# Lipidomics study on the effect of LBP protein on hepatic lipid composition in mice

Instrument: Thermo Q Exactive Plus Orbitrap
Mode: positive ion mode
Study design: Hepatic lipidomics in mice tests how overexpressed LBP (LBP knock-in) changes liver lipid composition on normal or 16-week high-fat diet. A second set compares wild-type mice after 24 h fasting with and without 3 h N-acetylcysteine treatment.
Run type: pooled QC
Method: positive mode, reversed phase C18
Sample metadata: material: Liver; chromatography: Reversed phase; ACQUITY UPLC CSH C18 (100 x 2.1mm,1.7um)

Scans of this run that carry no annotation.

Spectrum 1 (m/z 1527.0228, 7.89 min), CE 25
#Mass | Abund
81.070 | 7.0
95.086 | 6.9
184.073 | 100.0
311.257 | 22.3
312.260 | 6.2
597.487 | 57.1
598.490 | 47.3
647.503 | 90.4
648.506 | 85.2
780.552 | 16.2

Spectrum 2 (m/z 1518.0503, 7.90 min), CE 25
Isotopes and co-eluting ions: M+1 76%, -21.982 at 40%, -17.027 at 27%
#Mass | Abund
86.097 | 3.2
184.073 | 100.0
756.552 | 12.6
780.552 | 13.4

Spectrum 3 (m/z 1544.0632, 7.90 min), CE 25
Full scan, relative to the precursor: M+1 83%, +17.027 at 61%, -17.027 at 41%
#Mass | Abund
86.097 | 3.1
184.073 | 100.0
756.553 | 11.8
806.569 | 10.5

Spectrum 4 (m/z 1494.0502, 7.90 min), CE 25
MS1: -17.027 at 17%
#Mass | Abund
86.097 | 2.7
184.073 | 100.0
575.503 | 4.0
756.553 | 25.7

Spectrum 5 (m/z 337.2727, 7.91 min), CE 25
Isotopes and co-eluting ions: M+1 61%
#Mass | Abund
81.070 | 22.8
83.086 | 12.3
93.070 | 7.2
95.086 | 22.9
97.102 | 7.3
107.086 | 5.4
109.101 | 12.5
121.101 | 7.3
123.117 | 5.7
337.273 | 100.0

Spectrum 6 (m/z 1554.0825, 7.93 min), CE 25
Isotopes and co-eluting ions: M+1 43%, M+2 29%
#Mass | Abund
86.097 | 3.9
184.073 | 100.0
185.076 | 6.1
806.580 | 7.6
807.581 | 8.5

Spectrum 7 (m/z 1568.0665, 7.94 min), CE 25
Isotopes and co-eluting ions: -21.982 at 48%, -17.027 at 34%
#Mass | Abund
86.097 | 3.8
184.073 | 100.0
780.553 | 5.9
806.571 | 15.8

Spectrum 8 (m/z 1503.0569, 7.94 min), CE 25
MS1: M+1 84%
#Mass | Abund
86.097 | 2.7
184.073 | 100.0
598.489 | 2.1
622.491 | 2.4
623.496 | 3.0
756.553 | 24.4

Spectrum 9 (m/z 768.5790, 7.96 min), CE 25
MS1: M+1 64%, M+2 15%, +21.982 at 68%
#Mass | Abund
86.097 | 3.4
88.112 | 100.0
119.086 | 3.3
184.073 | 86.6

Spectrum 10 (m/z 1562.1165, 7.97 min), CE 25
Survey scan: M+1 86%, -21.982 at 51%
#Mass | Abund
86.097 | 4.1
184.073 | 100.0
185.076 | 6.1
198.089 | 2.0
756.553 | 2.0
780.553 | 3.9
781.556 | 4.0
782.568 | 4.1
783.572 | 3.9

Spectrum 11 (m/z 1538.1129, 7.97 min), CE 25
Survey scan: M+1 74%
#Mass | Abund
86.097 | 3.8
184.073 | 100.0
756.552 | 10.9
782.568 | 10.9
1538.113 | 4.0

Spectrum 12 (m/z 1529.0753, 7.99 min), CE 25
#Mass | Abund
86.097 | 2.9
184.073 | 100.0
185.076 | 6.2
782.568 | 9.6
783.572 | 10.6

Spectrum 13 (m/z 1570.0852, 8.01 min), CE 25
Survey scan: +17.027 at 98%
#Mass | Abund
86.097 | 3.7
184.073 | 100.0
185.076 | 6.1
782.568 | 12.4
783.572 | 11.8

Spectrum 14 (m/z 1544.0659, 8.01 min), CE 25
#Mass | Abund
86.097 | 3.2
184.073 | 100.0
185.077 | 6.5
756.551 | 2.0
782.568 | 10.6
783.572 | 10.7

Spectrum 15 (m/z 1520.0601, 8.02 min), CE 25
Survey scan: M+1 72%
#Mass | Abund
86.097 | 3.0
184.073 | 100.0
782.568 | 21.2

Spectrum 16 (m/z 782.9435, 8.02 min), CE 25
#Mass | Abund
86.097 | 4.4
125.000 | 2.1
184.073 | 100.0

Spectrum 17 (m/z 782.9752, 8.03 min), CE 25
#Mass | Abund
86.097 | 4.4
125.000 | 2.5
184.073 | 100.0

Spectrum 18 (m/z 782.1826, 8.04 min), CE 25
#Mass | Abund
86.097 | 4.2
184.073 | 100.0

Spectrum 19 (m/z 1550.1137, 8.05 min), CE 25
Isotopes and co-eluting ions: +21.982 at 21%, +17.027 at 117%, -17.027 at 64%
#Mass | Abund
86.097 | 3.9
184.073 | 100.0
185.076 | 6.1
768.552 | 5.5
769.556 | 5.8
782.568 | 5.7
783.572 | 6.1

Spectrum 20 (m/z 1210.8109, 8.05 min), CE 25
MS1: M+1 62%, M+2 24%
#Mass | Abund
203.106 | 4.7
259.169 | 100.0
415.174 | 2.6

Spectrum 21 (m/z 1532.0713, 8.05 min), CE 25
#Mass | Abund
86.097 | 2.8
184.073 | 100.0
185.076 | 7.0
782.568 | 12.9
783.572 | 13.5

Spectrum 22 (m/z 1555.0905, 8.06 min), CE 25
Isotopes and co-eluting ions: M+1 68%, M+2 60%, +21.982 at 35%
#Mass | Abund
86.097 | 4.6
146.981 | 2.8
184.073 | 100.0
621.484 | 3.7
622.487 | 2.5
745.477 | 2.4
746.478 | 2.0
782.568 | 20.8
804.550 | 4.8
805.553 | 5.0

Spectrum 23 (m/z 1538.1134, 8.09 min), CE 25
#Mass | Abund
86.097 | 3.8
184.073 | 100.0
756.552 | 12.3
782.568 | 12.0
1538.113 | 4.7

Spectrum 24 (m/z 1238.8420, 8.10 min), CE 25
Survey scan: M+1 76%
#Mass | Abund
203.106 | 3.6
217.159 | 2.7
219.173 | 2.6
259.169 | 100.0
415.176 | 2.4
527.300 | 2.4
897.593 | 2.1
1238.842 | 12.5

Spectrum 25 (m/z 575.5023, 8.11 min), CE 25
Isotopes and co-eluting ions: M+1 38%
#Mass | Abund
81.070 | 21.0
83.086 | 9.0
85.102 | 6.5
95.086 | 22.6
97.101 | 6.3
109.101 | 12.5
123.117 | 9.1
239.236 | 5.7
263.237 | 5.4
575.500 | 100.0

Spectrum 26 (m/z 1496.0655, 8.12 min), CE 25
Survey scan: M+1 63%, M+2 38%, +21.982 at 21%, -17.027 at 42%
#Mass | Abund
86.097 | 3.1
184.073 | 100.0
782.569 | 22.6

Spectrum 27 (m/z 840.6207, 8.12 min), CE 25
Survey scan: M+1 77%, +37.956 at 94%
#Mass | Abund
86.097 | 5.8
102.128 | 3.7
146.982 | 3.4
184.073 | 100.0
623.500 | 3.1
657.488 | 7.9
664.502 | 4.0
699.530 | 4.1
781.488 | 5.4
782.570 | 10.8

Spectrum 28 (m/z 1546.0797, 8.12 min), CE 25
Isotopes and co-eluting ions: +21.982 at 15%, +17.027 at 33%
#Mass | Abund
86.097 | 3.0
184.073 | 100.0
782.568 | 22.6

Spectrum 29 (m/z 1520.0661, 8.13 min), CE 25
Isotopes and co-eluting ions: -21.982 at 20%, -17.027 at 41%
#Mass | Abund
86.097 | 3.1
184.073 | 100.0
185.076 | 6.1
756.553 | 6.2
757.556 | 6.5
782.569 | 6.0
783.572 | 6.2

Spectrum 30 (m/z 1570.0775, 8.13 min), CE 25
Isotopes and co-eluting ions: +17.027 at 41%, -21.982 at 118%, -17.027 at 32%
#Mass | Abund
86.097 | 4.1
184.073 | 100.0
185.076 | 6.1
782.570 | 2.7
783.572 | 2.2
806.567 | 8.5
807.572 | 7.9

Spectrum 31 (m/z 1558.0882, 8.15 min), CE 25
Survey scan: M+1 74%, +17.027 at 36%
#Mass | Abund
86.097 | 4.4
184.073 | 100.0
185.077 | 2.2
782.572 | 9.6
794.570 | 9.6

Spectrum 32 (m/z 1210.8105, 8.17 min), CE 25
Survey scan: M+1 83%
#Mass | Abund
203.106 | 4.0
219.174 | 2.0
259.169 | 100.0
415.174 | 2.8

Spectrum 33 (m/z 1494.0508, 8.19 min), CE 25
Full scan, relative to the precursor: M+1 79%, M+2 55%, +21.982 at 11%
#Mass | Abund
86.097 | 3.0
184.073 | 100.0
756.552 | 26.8

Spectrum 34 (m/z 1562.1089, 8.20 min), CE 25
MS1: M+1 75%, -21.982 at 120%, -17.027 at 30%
#Mass | Abund
86.097 | 4.8
184.073 | 100.0
198.089 | 2.1
756.553 | 11.7
806.568 | 11.9
1562.115 | 4.7

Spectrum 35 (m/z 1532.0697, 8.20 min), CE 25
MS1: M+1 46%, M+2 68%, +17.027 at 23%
#Mass | Abund
86.097 | 4.3
184.073 | 100.0
756.552 | 19.0

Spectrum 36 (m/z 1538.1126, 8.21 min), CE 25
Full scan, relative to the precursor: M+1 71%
#Mass | Abund
86.097 | 4.0
184.073 | 100.0
198.089 | 2.0
756.552 | 11.9
782.568 | 11.8
1538.114 | 4.2

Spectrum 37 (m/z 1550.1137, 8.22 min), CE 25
#Mass | Abund
86.097 | 4.7
184.073 | 100.0
185.076 | 6.2
744.553 | 2.6
756.553 | 3.7
757.556 | 3.3
794.572 | 2.8
795.573 | 3.2
806.569 | 2.5
807.572 | 2.8

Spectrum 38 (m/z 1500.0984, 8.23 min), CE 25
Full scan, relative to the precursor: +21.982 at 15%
#Mass | Abund
86.097 | 3.7
184.073 | 100.0
744.553 | 12.3
756.552 | 12.2
1500.100 | 5.1

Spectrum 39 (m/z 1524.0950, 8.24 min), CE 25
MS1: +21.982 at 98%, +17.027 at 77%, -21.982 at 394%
#Mass | Abund
86.097 | 4.1
184.073 | 100.0
185.076 | 4.0
756.552 | 8.3
768.553 | 7.3
780.549 | 2.6
1524.105 | 3.7

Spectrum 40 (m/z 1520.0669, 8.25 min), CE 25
#Mass | Abund
86.097 | 3.0
184.073 | 100.0
756.552 | 12.8
806.568 | 13.4

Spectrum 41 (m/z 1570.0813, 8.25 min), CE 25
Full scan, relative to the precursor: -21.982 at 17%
#Mass | Abund
86.097 | 3.4
125.000 | 2.1
184.073 | 100.0
806.568 | 22.9

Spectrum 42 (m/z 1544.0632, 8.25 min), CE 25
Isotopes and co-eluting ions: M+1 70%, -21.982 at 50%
#Mass | Abund
86.097 | 3.2
184.073 | 100.0
806.568 | 27.0

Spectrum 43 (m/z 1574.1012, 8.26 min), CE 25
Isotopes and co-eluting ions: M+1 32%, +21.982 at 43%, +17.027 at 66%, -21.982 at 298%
#Mass | Abund
86.097 | 4.2
184.073 | 100.0
185.076 | 3.3
768.553 | 8.5
806.569 | 10.5
1574.118 | 3.0

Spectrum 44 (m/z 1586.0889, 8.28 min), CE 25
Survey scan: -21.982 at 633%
#Mass | Abund
86.097 | 4.3
125.000 | 2.2
184.073 | 100.0
780.553 | 11.5
806.568 | 11.1

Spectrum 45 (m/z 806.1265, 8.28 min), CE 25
#Mass | Abund
86.097 | 4.4
125.000 | 2.3
184.073 | 100.0

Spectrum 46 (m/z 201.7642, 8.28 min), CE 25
#Mass | Abund
78.103 | 85.2
87.250 | 81.3
87.653 | 99.7
108.423 | 86.1
144.900 | 100.0

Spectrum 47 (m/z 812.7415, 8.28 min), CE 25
#Mass | Abund
86.096 | 7.5
87.100 | 3.7
124.999 | 4.0
176.078 | 2.3
184.073 | 100.0
185.076 | 60.8
186.077 | 79.6
187.081 | 29.8
188.081 | 12.2
627.529 | 9.8

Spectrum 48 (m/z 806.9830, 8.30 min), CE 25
#Mass | Abund
86.097 | 5.2
125.000 | 2.7
184.073 | 100.0

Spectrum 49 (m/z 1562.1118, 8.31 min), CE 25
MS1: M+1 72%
#Mass | Abund
86.097 | 4.0
184.073 | 100.0
756.553 | 11.7
806.568 | 12.6
1562.114 | 4.4

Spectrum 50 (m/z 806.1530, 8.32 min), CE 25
#Mass | Abund
86.097 | 4.5
125.000 | 2.3
184.073 | 100.0

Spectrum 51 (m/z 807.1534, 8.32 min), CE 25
#Mass | Abund
86.097 | 6.7
125.000 | 3.8
184.073 | 100.0
185.077 | 3.3

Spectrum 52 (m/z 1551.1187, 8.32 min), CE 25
#Mass | Abund
86.097 | 4.0
184.073 | 100.0
185.076 | 6.7
744.553 | 6.6
745.556 | 5.6
806.567 | 6.0
807.571 | 7.1
1551.117 | 3.9

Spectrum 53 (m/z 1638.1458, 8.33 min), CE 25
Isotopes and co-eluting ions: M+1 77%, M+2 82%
#Mass | Abund
86.097 | 4.5
125.000 | 2.2
184.073 | 100.0
806.568 | 10.5
832.584 | 10.8
1638.148 | 2.1

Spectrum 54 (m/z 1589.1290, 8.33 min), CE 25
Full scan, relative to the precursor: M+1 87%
#Mass | Abund
86.097 | 4.3
184.073 | 100.0
185.076 | 6.4
782.568 | 6.4
783.571 | 5.9
806.568 | 6.2
807.571 | 6.6
1589.132 | 3.8

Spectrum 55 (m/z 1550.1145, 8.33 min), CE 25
#Mass | Abund
86.097 | 3.9
184.073 | 100.0
185.076 | 3.3
744.553 | 10.5
806.568 | 11.2
1550.115 | 3.3

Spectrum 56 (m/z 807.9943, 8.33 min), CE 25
#Mass | Abund
86.097 | 4.6
125.000 | 3.0
184.073 | 100.0
185.076 | 12.4

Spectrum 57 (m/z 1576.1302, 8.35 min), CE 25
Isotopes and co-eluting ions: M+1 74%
#Mass | Abund
86.097 | 4.0
184.073 | 100.0
770.568 | 11.9
806.568 | 11.8
1576.130 | 4.4

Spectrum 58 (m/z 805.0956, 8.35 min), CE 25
#Mass | Abund
86.097 | 3.8
125.000 | 2.8
184.073 | 100.0
185.077 | 7.2

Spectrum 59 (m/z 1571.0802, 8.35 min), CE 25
#Mass | Abund
86.097 | 3.4
184.073 | 100.0
185.076 | 6.0
806.568 | 13.2
807.572 | 13.4

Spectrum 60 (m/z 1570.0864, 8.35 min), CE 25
#Mass | Abund
86.097 | 3.9
125.000 | 2.0
184.073 | 100.0
806.568 | 23.0

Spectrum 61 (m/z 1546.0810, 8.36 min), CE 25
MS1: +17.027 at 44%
#Mass | Abund
86.097 | 3.1
184.073 | 100.0
806.568 | 26.7

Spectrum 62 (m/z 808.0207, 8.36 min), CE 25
#Mass | Abund
86.097 | 4.9
125.000 | 2.9
184.073 | 100.0
185.076 | 12.2

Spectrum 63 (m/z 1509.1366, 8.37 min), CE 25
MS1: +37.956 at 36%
#Mass | Abund
86.097 | 3.5
184.073 | 100.0
185.076 | 6.3
703.574 | 2.5
704.577 | 2.1
806.568 | 4.1
807.571 | 4.7

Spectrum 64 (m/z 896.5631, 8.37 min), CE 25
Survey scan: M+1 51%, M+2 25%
#Mass | Abund
81.070 | 4.3
91.055 | 3.8
93.070 | 3.1
95.086 | 5.3
109.101 | 3.2
158.081 | 5.7
176.091 | 3.3
220.036 | 9.7
313.273 | 3.4
623.502 | 100.0

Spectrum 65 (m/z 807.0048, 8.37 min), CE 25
#Mass | Abund
86.097 | 5.2
125.000 | 2.6
184.073 | 100.0

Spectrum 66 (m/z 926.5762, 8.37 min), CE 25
#Mass | Abund
79.055 | 2.4
81.070 | 3.2
91.055 | 2.9
93.070 | 2.3
95.086 | 4.0
188.091 | 5.4
220.036 | 8.8
239.236 | 2.5
313.273 | 2.9
623.502 | 100.0

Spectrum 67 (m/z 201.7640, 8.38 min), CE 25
#Mass | Abund
98.279 | 100.0
111.566 | 66.9
128.690 | 74.1

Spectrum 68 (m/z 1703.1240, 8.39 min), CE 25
#Mass | Abund
86.097 | 4.0
125.000 | 2.3
184.073 | 100.0
185.076 | 5.3
806.568 | 14.8
807.571 | 14.0

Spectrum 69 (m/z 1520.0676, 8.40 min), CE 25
#Mass | Abund
86.097 | 5.3
124.999 | 2.1
184.073 | 100.0
806.567 | 22.5

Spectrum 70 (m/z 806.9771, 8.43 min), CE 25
#Mass | Abund
86.097 | 4.8
125.000 | 2.4
184.073 | 100.0

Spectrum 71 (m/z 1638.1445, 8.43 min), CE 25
#Mass | Abund
86.097 | 4.7
125.000 | 2.1
184.073 | 100.0
806.568 | 9.9
832.583 | 9.6
1638.147 | 2.1

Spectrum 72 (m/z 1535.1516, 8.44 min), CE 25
#Mass | Abund
86.097 | 3.7
104.107 | 2.0
184.073 | 100.0
185.076 | 6.0
703.574 | 2.8
704.578 | 2.3
832.584 | 4.5
833.587 | 5.5

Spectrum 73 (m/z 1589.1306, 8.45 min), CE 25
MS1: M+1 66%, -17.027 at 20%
#Mass | Abund
86.097 | 4.6
184.073 | 100.0
185.076 | 6.1
198.089 | 2.1
782.568 | 4.4
783.571 | 4.1
806.568 | 4.5
807.571 | 4.6
1589.134 | 3.4

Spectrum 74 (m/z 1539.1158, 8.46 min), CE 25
#Mass | Abund
86.097 | 4.1
184.073 | 100.0
185.076 | 6.9
706.538 | 5.9
707.540 | 4.9
832.584 | 5.2
833.587 | 6.4
1539.119 | 4.8

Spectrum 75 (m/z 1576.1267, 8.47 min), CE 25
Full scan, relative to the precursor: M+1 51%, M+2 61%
#Mass | Abund
86.097 | 4.3
184.073 | 100.0
770.568 | 9.6
806.568 | 10.1
1576.128 | 3.7

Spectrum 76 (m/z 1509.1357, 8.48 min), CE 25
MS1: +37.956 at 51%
#Mass | Abund
86.097 | 3.5
184.073 | 100.0
703.574 | 4.6
806.568 | 9.0

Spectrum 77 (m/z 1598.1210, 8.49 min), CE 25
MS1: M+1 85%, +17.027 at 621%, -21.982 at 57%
#Mass | Abund
86.097 | 4.0
125.000 | 2.1
184.073 | 100.0
806.568 | 18.0

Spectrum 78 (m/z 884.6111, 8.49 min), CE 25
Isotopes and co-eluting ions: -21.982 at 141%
#Mass | Abund
86.097 | 4.5
124.999 | 2.4
184.073 | 100.0
262.050 | 2.2
884.605 | 55.6

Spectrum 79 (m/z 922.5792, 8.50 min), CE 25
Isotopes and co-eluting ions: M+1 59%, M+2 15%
#Mass | Abund
81.070 | 4.3
91.055 | 4.1
93.070 | 3.4
95.086 | 4.5
158.081 | 5.4
176.092 | 3.8
220.037 | 9.3
265.252 | 3.4
339.289 | 3.6
649.518 | 100.0

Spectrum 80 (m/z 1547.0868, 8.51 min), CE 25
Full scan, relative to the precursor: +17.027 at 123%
#Mass | Abund
86.097 | 3.5
125.000 | 2.1
184.073 | 100.0
185.076 | 6.9
806.568 | 7.2
807.571 | 7.8
832.585 | 4.5
833.587 | 6.1

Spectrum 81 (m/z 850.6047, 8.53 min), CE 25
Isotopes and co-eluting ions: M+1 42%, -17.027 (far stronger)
#Mass | Abund
86.097 | 5.3
95.086 | 2.8
102.128 | 4.9
170.058 | 7.1
184.073 | 100.0
551.502 | 7.8
577.517 | 20.0
623.503 | 31.4
806.568 | 7.0
850.593 | 3.6

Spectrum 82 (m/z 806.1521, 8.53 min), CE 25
#Mass | Abund
86.097 | 4.1
125.000 | 2.1
184.073 | 100.0

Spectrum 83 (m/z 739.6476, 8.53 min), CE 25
#Mass | Abund
86.097 | 3.8
125.000 | 2.1
184.073 | 100.0
185.076 | 14.3
598.491 | 3.8

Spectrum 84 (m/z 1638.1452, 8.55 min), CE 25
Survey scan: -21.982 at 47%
#Mass | Abund
86.097 | 4.3
184.073 | 100.0
185.076 | 5.3
806.568 | 6.1
807.571 | 6.0
832.584 | 5.7
833.587 | 6.1

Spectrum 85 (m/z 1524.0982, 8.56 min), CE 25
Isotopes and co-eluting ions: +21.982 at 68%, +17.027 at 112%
#Mass | Abund
86.097 | 3.1
184.073 | 100.0
732.553 | 21.6

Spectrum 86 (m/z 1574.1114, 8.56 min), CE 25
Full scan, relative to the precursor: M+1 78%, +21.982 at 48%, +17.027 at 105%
#Mass | Abund
86.097 | 3.6
184.073 | 100.0
782.568 | 20.3

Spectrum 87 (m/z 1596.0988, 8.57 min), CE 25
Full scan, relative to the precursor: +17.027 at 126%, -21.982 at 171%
#Mass | Abund
86.097 | 4.3
125.000 | 2.1
184.073 | 100.0
185.076 | 6.2
832.584 | 11.0
833.588 | 11.8

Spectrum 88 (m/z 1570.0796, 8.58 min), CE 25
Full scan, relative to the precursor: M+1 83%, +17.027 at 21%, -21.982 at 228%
#Mass | Abund
86.097 | 4.1
184.073 | 100.0
185.076 | 4.2
186.077 | 3.1
806.567 | 21.8

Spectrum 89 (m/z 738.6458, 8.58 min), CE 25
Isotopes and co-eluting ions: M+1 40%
#Mass | Abund
86.097 | 3.9
184.073 | 100.0
311.257 | 3.5
313.272 | 2.3
597.487 | 13.0

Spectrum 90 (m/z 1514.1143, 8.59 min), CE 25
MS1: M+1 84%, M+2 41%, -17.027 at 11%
#Mass | Abund
86.097 | 3.5
184.073 | 100.0
732.553 | 12.0
782.568 | 12.0
1514.116 | 4.7

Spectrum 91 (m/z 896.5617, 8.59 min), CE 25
#Mass | Abund
81.070 | 4.9
95.086 | 5.3
109.101 | 3.6
158.081 | 5.1
176.091 | 3.6
220.037 | 9.3
301.229 | 4.1
313.274 | 3.9
599.494 | 3.5
623.503 | 100.0

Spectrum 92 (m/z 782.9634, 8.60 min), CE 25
#Mass | Abund
86.097 | 4.6
125.000 | 2.3
184.073 | 100.0

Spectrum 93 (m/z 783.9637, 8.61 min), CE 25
#Mass | Abund
86.097 | 4.5
125.000 | 2.4
184.073 | 100.0
185.076 | 13.5

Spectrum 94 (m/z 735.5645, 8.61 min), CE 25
#Mass | Abund
86.097 | 4.8
125.000 | 2.0
184.073 | 100.0
185.076 | 38.0
186.077 | 30.0
187.081 | 3.4
385.271 | 2.1
386.276 | 2.7
735.562 | 7.8

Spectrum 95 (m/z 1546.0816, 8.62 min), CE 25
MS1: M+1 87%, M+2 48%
#Mass | Abund
86.097 | 2.9
184.073 | 100.0
782.567 | 26.9

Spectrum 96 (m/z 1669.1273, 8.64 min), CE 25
#Mass | Abund
86.097 | 3.1
184.073 | 100.0
185.076 | 5.7
782.568 | 11.6
783.571 | 10.9

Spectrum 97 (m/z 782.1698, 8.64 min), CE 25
#Mass | Abund
86.097 | 3.9
184.073 | 100.0

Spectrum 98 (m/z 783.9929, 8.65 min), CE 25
#Mass | Abund
86.097 | 4.8
125.000 | 2.3
184.073 | 100.0
185.076 | 12.6

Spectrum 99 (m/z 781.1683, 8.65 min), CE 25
#Mass | Abund
85.898 | 4.8
86.096 | 8.0
184.073 | 100.0
185.077 | 17.9
626.511 | 8.9

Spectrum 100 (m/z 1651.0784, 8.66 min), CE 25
#Mass | Abund
81.070 | 3.0
91.055 | 3.2
93.070 | 2.6
95.086 | 4.1
109.101 | 2.4
131.085 | 2.6
239.236 | 2.8
313.273 | 3.7
623.502 | 100.0
624.505 | 80.7

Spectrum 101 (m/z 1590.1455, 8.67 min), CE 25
#Mass | Abund
86.097 | 4.1
184.073 | 100.0
185.076 | 6.2
782.568 | 6.2
783.571 | 6.0
808.583 | 5.8
809.587 | 6.0

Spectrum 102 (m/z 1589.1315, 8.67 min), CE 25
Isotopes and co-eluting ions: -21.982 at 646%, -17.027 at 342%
#Mass | Abund
86.097 | 4.0
184.073 | 100.0
185.076 | 5.2
782.568 | 6.8
783.572 | 5.1
806.568 | 5.4
807.571 | 5.9
1589.133 | 3.2

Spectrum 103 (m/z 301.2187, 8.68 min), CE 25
#Mass | Abund
84.946 | 100.0
202.063 | 100.0

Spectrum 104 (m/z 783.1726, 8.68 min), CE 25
#Mass | Abund
86.097 | 4.7
125.000 | 2.7
184.073 | 100.0
185.076 | 7.6

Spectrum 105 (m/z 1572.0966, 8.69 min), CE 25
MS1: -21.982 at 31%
#Mass | Abund
86.097 | 3.3
184.073 | 100.0
808.583 | 21.4

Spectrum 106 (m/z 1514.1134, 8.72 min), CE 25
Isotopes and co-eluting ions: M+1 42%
#Mass | Abund
86.097 | 3.7
184.073 | 100.0
198.089 | 2.1
623.503 | 7.9
624.505 | 8.1
732.552 | 12.8
782.568 | 13.0
1514.113 | 5.2

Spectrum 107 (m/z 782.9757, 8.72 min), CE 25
#Mass | Abund
86.097 | 4.3
125.000 | 2.3
184.073 | 100.0

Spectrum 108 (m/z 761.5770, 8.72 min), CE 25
#Mass | Abund
86.097 | 4.4
125.000 | 2.5
184.073 | 100.0
185.076 | 36.1
186.077 | 26.1
187.080 | 3.4
761.579 | 7.4

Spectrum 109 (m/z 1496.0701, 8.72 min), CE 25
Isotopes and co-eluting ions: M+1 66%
#Mass | Abund
86.097 | 2.6
184.073 | 100.0
732.553 | 25.6

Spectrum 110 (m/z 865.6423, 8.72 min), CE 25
#Mass | Abund
91.055 | 2.0
95.086 | 2.4
102.128 | 94.7
313.275 | 2.4
623.503 | 100.0

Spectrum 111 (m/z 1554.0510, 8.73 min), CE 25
#Mass | Abund
81.070 | 3.2
91.055 | 3.1
93.070 | 2.6
95.086 | 4.1
131.085 | 2.6
313.273 | 2.5
339.289 | 2.5
354.278 | 3.0
623.502 | 90.3
649.518 | 100.0

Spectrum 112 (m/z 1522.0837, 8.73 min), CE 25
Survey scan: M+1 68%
#Mass | Abund
86.097 | 2.9
184.073 | 100.0
732.553 | 3.7
758.568 | 20.8

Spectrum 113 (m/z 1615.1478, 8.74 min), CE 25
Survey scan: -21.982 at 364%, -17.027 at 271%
#Mass | Abund
86.097 | 4.4
184.073 | 100.0
185.076 | 5.7
806.567 | 4.5
807.571 | 4.4
808.583 | 4.9
809.587 | 4.2
1615.151 | 2.9

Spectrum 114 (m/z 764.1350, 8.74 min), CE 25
#Mass | Abund
81.070 | 3.8
91.055 | 3.7
93.070 | 2.9
95.086 | 4.6
109.101 | 3.0
131.085 | 3.0
239.237 | 3.0
313.273 | 3.9
354.279 | 2.6
623.502 | 100.0

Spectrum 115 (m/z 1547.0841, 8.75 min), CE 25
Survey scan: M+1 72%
#Mass | Abund
86.097 | 3.0
184.073 | 100.0
185.076 | 6.1
782.568 | 13.0
783.571 | 12.9

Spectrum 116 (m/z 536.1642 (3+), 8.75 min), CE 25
#Mass | Abund
167.055 | 16.4
239.095 | 7.3
250.252 | 7.0
262.252 | 100.0
280.263 | 13.8
299.061 | 91.3
359.028 | 10.3
415.036 | 26.2
503.107 | 18.6
518.492 | 34.4

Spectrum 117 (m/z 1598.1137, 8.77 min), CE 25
#Mass | Abund
86.097 | 3.2
184.073 | 100.0
808.583 | 24.0

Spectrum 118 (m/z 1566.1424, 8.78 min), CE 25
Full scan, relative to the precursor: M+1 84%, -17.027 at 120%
#Mass | Abund
86.097 | 3.9
184.073 | 100.0
758.568 | 11.2
808.583 | 11.1
1566.144 | 5.0
